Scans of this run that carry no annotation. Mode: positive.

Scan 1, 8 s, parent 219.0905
54.986 70
71.951 20
98.971 999
158.989 199
159.026 343

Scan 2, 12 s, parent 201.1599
54.985 113
59.929 47
75.054 88
84.079 47
98.972 999
99.975 400
100.036 95
100.108 111
100.953 131
115.974 65
117.097 62
118.939 76
139.995 173
140.998 200
142.080 98
159.105 188
159.961 390
160.027 137

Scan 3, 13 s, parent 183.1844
55.056 425
58.028 300
59.062 605
83.080 228
84.078 492
99.051 997
100.976 252
101.105 935
102.106 217
123.086 377
124.034 717
124.070 379
124.106 478
141.060 807
141.095 999
141.131 552
142.029 171
142.114 299

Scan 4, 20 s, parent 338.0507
71.035 195
73.032 43
88.061 176
90.056 47
105.085 47
124.034 35
126.028 30
141.059 48
177.035 999
179.032 978
194.061 59
196.061 59
230.037 81
232.034 135
265.020 36
283.035 83
285.034 194
336.033 23

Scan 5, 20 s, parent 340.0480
71.039 130
73.036 67
88.064 124
90.060 68
105.090 33
124.040 25
126.037 23
143.063 28
177.042 354
179.040 999
181.037 320
196.065 43
230.047 20
232.043 80
234.041 62
285.044 70
287.043 148
340.047 52

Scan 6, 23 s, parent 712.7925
112.895 142
136.940 117
236.916 115
270.827 113
292.874 263
294.873 350
332.898 120
334.894 139
434.832 137
516.669 104
516.841 94
516.874 153
532.815 220
548.777 145
614.821 307
630.759 125
630.794 130
712.794 999

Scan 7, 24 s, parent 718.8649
112.895 96
136.940 143
218.945 138
234.916 121
276.902 193
292.877 614
300.946 165
316.920 217
332.896 116
440.910 115
456.882 370
464.952 121
472.853 136
522.743 97
538.884 430
554.854 235
620.886 159
718.865 999

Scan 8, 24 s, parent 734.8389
112.895 110
136.940 119
218.943 111
234.917 80
276.902 143
292.875 593
300.948 118
308.848 80
316.921 182
374.879 78
456.878 325
472.857 239
480.925 93
538.882 161
554.858 452
570.833 207
636.862 325
734.839 999

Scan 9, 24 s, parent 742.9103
136.940 165
218.942 222
234.917 105
284.972 92
292.876 172
300.946 468
316.921 342
382.946 104
398.924 188
464.953 275
480.925 399
546.794 126
562.755 90
562.929 567
578.899 346
644.767 117
644.929 236
742.900 999

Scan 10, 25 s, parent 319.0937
94.930 15
136.940 332
138.938 554
218.944 144
220.905 11
220.942 264
234.915 23
236.915 146
274.909 29
319.095 999

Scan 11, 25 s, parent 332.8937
136.940 999
234.917 816
332.895 331

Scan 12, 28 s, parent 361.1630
114.893 14
120.968 23
136.940 33
136.976 148
160.896 11
180.959 11
180.972 20
218.981 10
262.976 16
278.065 14
278.895 30
278.953 199
279.080 17
279.139 11
300.027 12
301.026 23
316.957 114
361.161 999

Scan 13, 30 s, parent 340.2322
55.019 84
88.116 62
99.045 562
100.108 186
117.095 247
135.077 62
148.068 65
158.996 50
233.137 289
233.145 61
259.112 171
263.107 173
280.969 201
287.105 90
287.202 68
323.119 143
323.208 612
340.234 999

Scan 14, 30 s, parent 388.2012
77.040 30
79.057 23
100.110 24
104.060 37
105.070 999
106.074 550
119.052 70
120.054 26
121.062 130
122.070 80
147.065 27
148.070 27
160.099 28
268.125 58
281.103 30
282.103 66
353.195 28
371.222 35

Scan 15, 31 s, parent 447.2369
59.063 999
60.067 105
60.086 225
61.067 45
105.069 238
111.050 82
120.090 159
133.066 410
283.046 440
297.129 317
364.964 148
388.193 382
411.142 118
411.280 79
412.182 79
416.221 158
430.167 120
430.189 401

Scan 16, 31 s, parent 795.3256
409.161 999
453.167 191
735.096 23
795.333 241

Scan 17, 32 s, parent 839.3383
425.137 352
453.167 999
839.342 122

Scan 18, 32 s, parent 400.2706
55.055 12
74.099 24
83.086 57
88.074 13
88.111 33
100.114 473
231.082 21
299.159 16
339.972 17
347.258 44
383.279 55
400.267 999

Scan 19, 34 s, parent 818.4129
119.085 112
135.080 29
281.138 52
387.178 271
404.205 162
415.210 999
432.237 487
818.407 265

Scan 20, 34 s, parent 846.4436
119.085 128
135.080 46
281.137 98
295.117 30
397.199 31
415.209 999
432.235 475
846.437 187

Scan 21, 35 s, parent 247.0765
65.041 276
79.054 47
91.054 999
91.064 134
104.994 54
119.083 344
133.067 236
135.079 122
135.086 61
155.017 880

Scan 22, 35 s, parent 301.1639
113.059 456
147.023 229
180.980 999
183.088 73
214.154 105
226.120 54
227.085 109
227.116 109
240.093 56
240.979 84
240.997 56
241.033 126
241.084 84
242.113 112
244.996 85
245.070 141
255.115 366
256.115 87

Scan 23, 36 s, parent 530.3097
100.114 30
116.067 29
116.108 130
116.144 333
119.094 25
301.293 59
319.296 27
341.123 27
415.207 68
415.255 103
417.198 23
417.219 42
454.172 108
456.183 48
512.303 34
513.358 43
513.373 26
530.312 999

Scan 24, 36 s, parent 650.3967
119.086 33
219.174 652
235.180 653
236.137 71
236.183 552
281.138 62
299.144 57
387.185 28
415.212 258
432.219 47
432.253 38
437.174 43
437.198 120
438.207 26
453.160 104
453.186 26
454.170 251
650.400 999

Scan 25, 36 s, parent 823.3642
409.163 269
437.194 999
453.164 39
823.363 276

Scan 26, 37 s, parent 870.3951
453.168 197
454.172 395
455.170 999
456.172 770

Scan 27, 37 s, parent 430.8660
119.083 199
119.093 44
120.090 49
133.064 986
135.079 95
151.077 65
215.143 78
261.111 36
279.121 312
297.132 999
395.291 177
413.192 180
413.208 81
414.181 54
414.196 289
415.206 797

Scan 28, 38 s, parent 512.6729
81.072 215
89.058 192
97.076 259
98.099 254
100.114 141
133.085 234
177.108 194
319.086 150
327.199 999
415.210 612
441.342 251
453.151 875
454.166 235
459.343 312
477.352 145
494.315 196
495.365 216
495.385 138

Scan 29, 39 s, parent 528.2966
114.091 88
119.086 250
133.087 35
135.079 59
248.024 37
260.009 73
281.141 65
290.031 32
327.202 102
334.059 38
394.074 50
415.210 546
453.159 55
454.171 126
468.132 213
493.366 50
511.388 86
528.296 999

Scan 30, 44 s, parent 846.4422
119.086 104
135.080 34
281.138 85
295.117 21
397.201 23
415.210 999
432.237 291
846.440 122

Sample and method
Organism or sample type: Homo sapiens
Sample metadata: clinical group: scleroderma with PAH; method: reversed-phase LC-MS, positive mode, QTOF; treatment: peak exercise; material: plasma
Data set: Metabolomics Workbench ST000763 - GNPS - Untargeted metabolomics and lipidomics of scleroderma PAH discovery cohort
